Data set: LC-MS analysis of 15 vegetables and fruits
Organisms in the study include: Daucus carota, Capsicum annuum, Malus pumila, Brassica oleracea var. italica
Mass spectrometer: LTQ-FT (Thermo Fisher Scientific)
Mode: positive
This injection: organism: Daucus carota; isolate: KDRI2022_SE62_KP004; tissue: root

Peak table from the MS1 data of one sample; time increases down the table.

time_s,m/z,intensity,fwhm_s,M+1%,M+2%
2813,481.071,1.9e4,18,-,-
2813,902.263,1.5e4,15,-,-
2813,551.104,1.5e4,30,-,-
2813,543.242,1.2e4,33,-,-
2813,670.706,9.6e3,41,-,-
2813,487.083,8.9e3,14,-,-
2813,537.054,8.8e3,18,-,-
2813,225.075,8.4e3,24,-,-
2816,750.203,2.1e4,149,-,-
2816,612.644,2.0e4,184,-,-
2816,843.094,1.9e4,63,-,-
2816,435.091,1.8e4,15,-,-
2816,428.118,1.8e4,24,-,-
2816,962.239,1.4e4,53,-,-
2816,964.825,1.4e4,38,-,-
2820,840.216,4.3e4,13,-,-
2820,648.269,1.2e4,36,-,-
2829,713.191,4.9e4,17,-,-
2829,373.221,4.8e4,16,-,-
2829,381.081,3.8e4,27,18,-
2829,236.091,3.5e4,27,-,-
2829,426.139,3.4e4,24,-,-
2829,519.185,2.8e4,16,-,-
2829,371.207,2.8e4,17,-,-
2829,442.134,2.7e4,27,-,-
2829,357.133,2.5e4,16,-,-
2829,511.107,1.6e4,16,-,-
2829,434.202,1.5e4,20,-,-
2829,967.416,1.2e4,234,-,-
2829,470.128,1.1e4,20,-,-
2829,512.175,9.5e3,23,-,-
2829,265.119,2.7e3,40,-,-
2833,778.181,7.9e4,24,39,-
2833,403.063,4.1e4,31,-,-
2833,419.037,4.0e4,27,21,-
2833,799.108,1.7e4,19,-,-
2833,177.054,9.4e3,29,-,-
2833,846.073,9.1e3,70,-,-
2833,392.286,6.6e3,119,-,-
2836,783.136,2.6e4,24,-,-
2836,584.263,2.5e4,19,-,-
2836,525.232,1.7e4,29,-,-
2840,615.792,9.2e3,101,-,-
2840,914.231,8.6e3,17,-,-
2844,962.248,1.3e4,24,-,-
2844,419.191,6.9e3,14,-,-
2844,271.188,3.2e3,20,-,-
2847,251.185,5.4e3,32,-,-
2850,473.128,2.9e4,17,-,-
2850,324.144,2.5e4,20,-,-
2850,626.245,1.3e4,17,-,-
2850,451.289,1.0e4,20,-,-
2853,459.149,5.5e4,22,-,-
2853,609.218,3.1e4,20,28,-
2853,499.123,1.4e4,17,-,-
2853,476.175,1.3e4,14,-,-
2857,388.160,3.6e4,18,-,-
2857,409.089,2.0e4,15,-,-
2857,425.201,8.1e3,16,-,-
2861,714.166,3.1e4,27,-,-
2861,535.108,2.6e4,24,-,-
2861,465.101,5.6e3,19,-,-
2861,391.342,3.4e3,31,-,-
2865,545.259,3.4e4,33,30,-
2865,746.264,2.8e4,17,-,-
2865,567.185,2.4e4,17,-,-
2865,294.263,5.8e3,67,-,-
2869,705.169,1.8e4,17,-,-
2869,436.218,1.4e4,39,-,-
2869,889.238,9.3e3,61,-,-
2869,199.988,4.7e3,52,-,-
2869,216.123,4.4e3,54,-,-
2874,722.192,6.0e4,22,34,-
2874,455.116,2.3e4,21,-,-
2874,743.191,1.0e4,39,-,-
2878,324.107,3.0e4,25,19,-
2878,434.201,8.7e3,29,-,-
2883,431.118,3.2e4,18,19,-
2883,523.075,2.4e4,27,-,-
2883,635.162,2.0e4,20,-,-
2883,392.228,1.0e4,18,-,-
2883,429.139,8.2e3,14,-,-
2883,207.159,7.9e3,263,-,-
2883,922.255,4.7e3,22,-,-
2883,227.982,3.0e3,29,-,-
2886,441.172,1.2e4,22,-,-
2886,410.144,8.6e3,16,-,-
2886,352.233,4.4e3,34,-,-
2890,490.155,2.7e4,21,-,-
2890,743.203,9.1e3,29,-,-
2890,493.132,7.8e3,21,-,-
2890,1380.820,6.5e3,18,-,-
2892,555.089,7.9e3,13,-,-
2892,520.274,7.3e3,17,-,-
2896,534.160,4.0e4,21,21,-
2896,499.122,2.1e4,21,-,-
2896,789.297,1.9e4,26,32,-
2896,1033.258,1.6e4,13,-,-
2896,539.112,1.0e4,13,-,-
2896,543.238,7.3e3,53,-,-
2899,551.212,4.6e4,15,-,-
2899,355.102,1.8e4,29,-,-
2899,759.284,1.5e4,13,-,-
2899,476.248,1.4e4,26,-,-
2899,250.208,4.0e3,34,-,-
2903,171.076,5.0e3,55,-,-
2908,586.278,3.3e4,16,35,-
2912,499.194,2.8e4,16,-,-
2912,621.181,2.2e4,15,-,-
2912,967.409,1.8e4,117,-,-
2915,594.082,4.0e4,37,-,-
2915,962.235,2.0e4,36,-,-
2915,163.039,2.0e4,24,-,-
2915,646.178,1.7e4,28,-,-
2915,736.444,1.4e4,42,-,-
2918,895.155,7.8e4,24,52,-
2918,574.155,7.0e4,24,37,-
2918,551.079,6.8e4,41,36,-
2918,567.054,5.9e4,37,35,-
2918,1079.167,4.2e4,27,-,-
2918,614.740,4.0e4,45,-,-
2918,1095.139,3.8e4,27,-,-
2918,812.617,3.6e4,27,-,-
2918,1055.178,3.5e4,20,-,-
2918,181.049,3.4e4,24,-,-
2918,576.570,2.8e4,27,53,-
2918,748.641,2.5e4,45,-,-
2918,964.819,2.5e4,26,-,-
2918,959.670,2.0e4,37,-,-
2918,1073.179,1.5e4,41,-,-
2918,846.062,1.3e4,24,-,-
2918,502.126,1.2e4,45,-,-
2918,169.013,1.2e4,20,-,-
2918,813.120,1.2e4,23,-,-
2918,219.076,5.2e3,82,-,-
2920,607.203,7.3e4,20,35,-
2920,473.129,6.8e4,24,-,-
2920,590.150,4.1e4,32,-,-
2920,1053.155,3.8e4,27,58,-
2920,1055.169,3.6e4,20,76,-
2920,548.573,2.3e4,23,-,-
2920,325.052,2.3e4,37,-,-
2920,1072.190,2.2e4,16,-,-
2920,610.565,2.1e4,22,-,-
2920,511.087,1.8e4,20,-,-
2920,697.099,1.7e4,13,-,-
2920,1076.664,1.6e4,16,-,-
2920,1039.177,1.5e4,13,-,-
2920,599.146,1.2e4,32,-,-
2920,670.706,1.2e4,59,-,-
2920,625.045,1.1e4,32,-,-
2920,349.134,7.2e3,20,-,-
2922,222.076,5.6e4,27,-,-
2922,367.065,4.4e4,27,-,-
2922,527.080,2.1e4,24,-,-
2922,1111.102,1.8e4,32,-,-
2922,967.423,1.8e4,62,-,-
2922,595.088,1.8e4,21,-,-
2922,624.229,1.5e4,13,-,-
2922,349.015,1.3e4,24,-,-
2922,562.953,1.3e4,31,-,-
2922,349.093,1.1e4,32,-,-
2925,588.135,5.2e4,27,49,-
2925,812.113,4.5e4,27,-,-
2925,820.101,4.0e4,27,93,-
2925,707.121,2.6e4,19,-,-
2925,1080.167,2.4e4,31,61,-
2925,873.113,2.0e4,16,-,-
2925,1096.148,1.9e4,37,-,-
2925,1084.642,1.8e4,20,-,-
2925,509.074,1.6e4,20,-,-
2925,348.987,7.0e3,23,-,-
2925,145.049,5.5e3,56,-,-
2928,542.092,3.8e4,37,-,-
2928,624.042,3.1e4,41,-,-
2928,349.110,6.5e3,20,-,-
2932,357.118,3.5e4,22,-,-
2932,339.107,2.9e4,30,-,-
2932,623.035,2.2e4,37,-,-
2932,586.278,1.6e4,16,-,-
2935,461.237,2.4e4,31,-,-
2940,797.228,2.8e4,17,-,-
2940,545.259,2.2e4,24,24,-
2944,438.179,2.3e4,24,-,-
2944,565.117,1.6e4,24,-,-
2952,457.206,5.3e4,24,25,-
2952,519.149,4.8e4,19,30,-
2952,635.159,3.8e4,29,29,-
2952,478.265,3.3e4,24,-,-
2952,499.192,2.2e4,27,-,-
2955,464.248,1.7e4,29,-,-
2955,889.243,9.5e3,39,-,-
2955,846.068,5.6e3,27,-,-
2959,787.279,1.2e4,15,-,-
2959,1124.110,9.7e3,36,-,-
2959,199.987,6.0e3,58,-,-
2963,409.669,8.8e3,24,-,-
2968,485.238,3.9e4,17,-,-
2968,520.275,1.3e4,21,-,-
2968,847.068,8.1e3,54,-,-
2972,195.065,2.4e4,28,-,-
2972,450.196,2.1e4,15,-,-
2972,537.291,1.5e4,22,-,-
2972,335.076,9.6e3,16,-,-
2972,531.149,8.7e3,24,-,-
2972,742.753,7.1e3,21,-,-
2976,587.175,4.1e4,24,27,-
2976,581.151,1.2e4,70,-,-
2976,605.183,9.8e3,19,-,-
2976,263.128,9.6e3,15,-,-
2983,920.253,3.8e4,257,-,-
2983,594.238,3.2e4,14,28,-
2983,846.080,7.2e3,31,-,-
2987,391.284,2.1e4,1466,-,-
2987,357.190,1.2e4,16,-,-
2990,605.293,1.8e4,12,-,-
2990,889.234,1.0e4,54,-,-
2990,199.029,8.0e3,249,-,-
2990,525.231,7.7e3,26,-,-
2990,507.220,5.8e3,12,-,-
2990,265.118,3.4e3,30,-,-
2993,727.222,2.6e4,37,-,-
2993,522.289,1.2e4,15,-,-
2993,537.125,7.8e3,12,-,-
2993,839.160,6.5e3,33,-,-
2993,545.251,4.8e3,19,-,-
2993,485.231,4.7e3,19,-,-
2996,504.114,2.3e4,26,-,-
2996,709.209,2.0e4,37,-,-
2996,563.175,1.2e4,13,-,-
2996,793.283,9.8e3,40,-,-
2996,199.188,3.3e3,12,-,-
2998,906.272,2.7e4,20,45,-
3002,499.192,2.9e4,17,-,-
3002,777.308,2.3e4,39,41,-
3002,689.289,7.6e3,24,-,-
3002,171.076,4.6e3,106,-,-
3006,669.262,2.6e4,14,-,-
3009,493.133,3.9e4,21,24,-
3009,607.202,1.6e4,21,-,-
3009,407.190,1.3e4,14,-,-
3009,271.187,3.7e3,32,-,-
3013,474.233,5.1e4,21,28,-
3013,756.211,4.2e4,24,43,-
3013,502.264,1.7e4,21,-,-
3013,495.162,1.3e4,17,-,-
3013,479.187,1.2e4,14,-,-
3016,521.129,6.0e4,17,25,-
3016,373.128,1.6e4,35,-,-
3016,555.053,1.0e4,21,-,-
3016,967.425,9.1e3,54,-,-
3016,689.297,7.5e3,40,-,-
3016,710.207,6.0e3,24,-,-
3020,535.127,3.1e4,31,-,-
3020,437.171,2.6e4,17,-,-
3020,772.351,9.4e3,39,-,-
3020,539.081,9.2e3,25,-,-
3020,846.070,7.8e3,70,-,-
3023,517.127,6.1e3,31,-,-
3023,392.287,6.1e3,115,-,-
3026,555.146,3.8e4,18,25,-
3026,1066.280,3.3e4,14,53,-
3026,571.120,2.8e4,18,-,-
3026,193.049,2.8e4,25,-,-
3026,633.088,1.8e4,15,-,-
3026,843.094,1.7e4,109,-,-
3026,195.065,1.7e4,22,-,-
3026,623.329,1.0e4,21,-,-
3026,236.091,8.8e3,22,-,-
3026,959.674,8.5e3,68,-,-
3034,476.248,5.8e4,15,-,-
3034,504.279,3.3e4,15,-,-
3034,497.177,3.2e4,18,-,-
3034,481.203,2.8e4,18,-,-
3034,747.086,1.7e4,89,-,-
3034,518.260,7.4e3,14,-,-
3034,265.117,3.9e3,89,-,-
3038,238.071,5.2e3,41,-,-
3041,476.176,8.6e3,15,-,-
3045,546.290,2.8e4,16,-,-
3045,687.157,1.3e4,23,-,-
3049,551.140,5.1e4,20,22,-
3049,581.146,9.8e3,49,-,-
3049,847.071,8.6e3,31,-,-
3049,344.140,8.3e3,17,-,-
3049,517.137,3.7e3,20,-,-
3053,743.196,8.6e3,117,-,-
3053,1120.608,6.9e3,30,-,-
3057,341.253,4.5e3,30,-,-
3066,549.124,2.2e4,18,-,-
3066,624.227,8.3e3,18,-,-
3075,921.252,1.4e4,202,-,-
3079,962.249,1.0e4,45,-,-
3079,395.191,7.3e3,15,-,-
3079,455.208,6.9e3,19,-,-
3082,643.163,3.1e4,19,-,-
3082,483.214,4.4e3,32,-,-
3086,530.129,2.6e4,26,-,-
3086,333.060,2.2e4,22,-,-
3086,839.158,6.1e3,45,-,-
3090,1136.558,2.3e4,15,-,-
3090,238.071,4.2e3,36,-,-
3094,331.205,3.2e4,19,-,-
3094,437.172,2.3e4,40,54,-
3094,653.224,2.1e4,22,-,-
3097,425.143,4.3e4,20,-,-
3097,465.136,3.5e4,20,-,-
3097,443.154,3.2e4,20,-,-
3097,578.186,2.6e4,21,-,-
3097,407.133,2.0e4,17,-,-
3097,543.150,2.0e4,25,-,-
3097,612.644,1.7e4,106,-,-
3097,207.065,1.6e4,21,-,-
3097,478.229,1.6e4,20,-,-
3097,488.212,1.5e4,17,-,-
3097,1104.592,6.9e3,52,-,-
3101,807.344,6.8e4,17,42,-
3101,1121.303,2.3e4,18,-,-
3101,583.143,1.7e4,33,-,-
3101,1122.331,1.5e4,22,-,-
3101,599.115,1.2e4,26,-,-
3101,561.081,8.4e3,17,-,-
3111,372.146,6.8e3,22,-,-
3116,565.095,1.2e4,22,-,-
3116,501.136,1.2e4,17,-,-
3116,889.246,6.4e3,52,-,-
3120,581.069,1.2e4,25,-,-
3124,363.179,2.2e4,19,-,-
3124,547.144,2.1e4,19,-,-
3124,345.169,1.8e4,15,-,-
3128,344.139,1.8e4,19,-,-
3128,1090.280,1.6e4,29,83,-
3128,959.681,8.2e3,38,-,-
3128,695.284,7.0e3,24,-,-
3128,238.071,5.2e3,69,-,-
3128,333.300,4.8e3,80,-,-
3131,513.139,5.0e4,26,29,-
3131,355.102,2.9e4,26,-,-
3131,569.105,2.0e4,22,-,-
3131,553.131,1.8e4,26,-,-
3131,481.112,1.7e4,22,-,-
3131,631.073,1.5e4,26,-,-
3131,450.048,8.3e3,18,-,-
3131,529.133,7.2e3,22,-,-
3131,195.088,4.7e3,101,-,-
3131,216.123,3.9e3,67,-,-
3135,1078.318,5.4e4,18,60,21
3135,548.177,3.8e4,22,32,-
3135,468.186,3.3e4,22,-,-
3135,1061.291,2.8e4,18,53,-
3135,334.064,2.2e4,22,-,-
3135,748.640,1.5e4,108,-,-
3135,558.108,1.4e4,18,-,-
3135,701.283,1.0e4,14,-,-
3138,630.063,1.4e4,26,-,-
3138,846.073,8.5e3,61,-,-
3138,531.260,7.1e3,18,-,-
3142,507.149,4.0e4,18,-,-
3142,339.108,8.2e3,23,-,-
3142,392.285,6.7e3,79,-,-
3145,416.190,2.2e4,15,-,-
3149,1120.291,1.8e4,24,65,-
3149,502.170,1.1e4,16,-,-
3149,466.264,1.1e4,21,-,-
3149,250.209,3.8e3,68,-,-
3153,595.105,2.8e4,25,23,-
3153,709.248,2.2e4,16,-,-
3153,964.825,1.3e4,75,-,-
3153,369.118,1.3e4,20,-,-
3153,625.238,1.3e4,23,-,-
3153,573.122,1.2e4,16,-,-
3153,437.173,9.8e3,22,-,-
3153,355.051,5.7e3,17,-,-
3153,271.188,4.2e3,47,-,-
3158,1162.267,4.7e4,22,-,-
3158,668.068,3.2e4,25,-,-
3158,225.075,3.0e4,25,-,-
3158,571.107,2.4e4,22,36,-
3158,555.076,2.2e4,25,-,-
3158,1145.237,1.7e4,16,-,-
3158,638.105,1.3e4,21,-,-
3158,667.062,9.0e3,18,-,-
3158,367.066,8.7e3,25,-,-
3158,588.135,8.1e3,22,-,-
3158,207.065,7.4e3,18,-,-
3162,596.253,2.6e4,17,-,-
3162,611.079,2.4e4,25,-,-
3162,425.091,1.3e4,13,-,-
3162,869.242,1.1e4,17,-,-
3162,600.192,9.0e3,29,-,-
3162,1124.113,8.1e3,14,-,-
3162,347.065,7.1e3,18,-,-
3165,522.254,9.1e3,13,-,-
3165,196.016,6.7e3,126,-,-
3165,224.012,6.6e3,92,-,-
3168,613.684,1.9e4,29,-,-
3168,471.112,1.9e4,17,-,-
3168,481.180,7.2e3,36,-,-
3168,357.245,5.4e3,43,-,-
3171,530.129,5.1e4,23,-,-
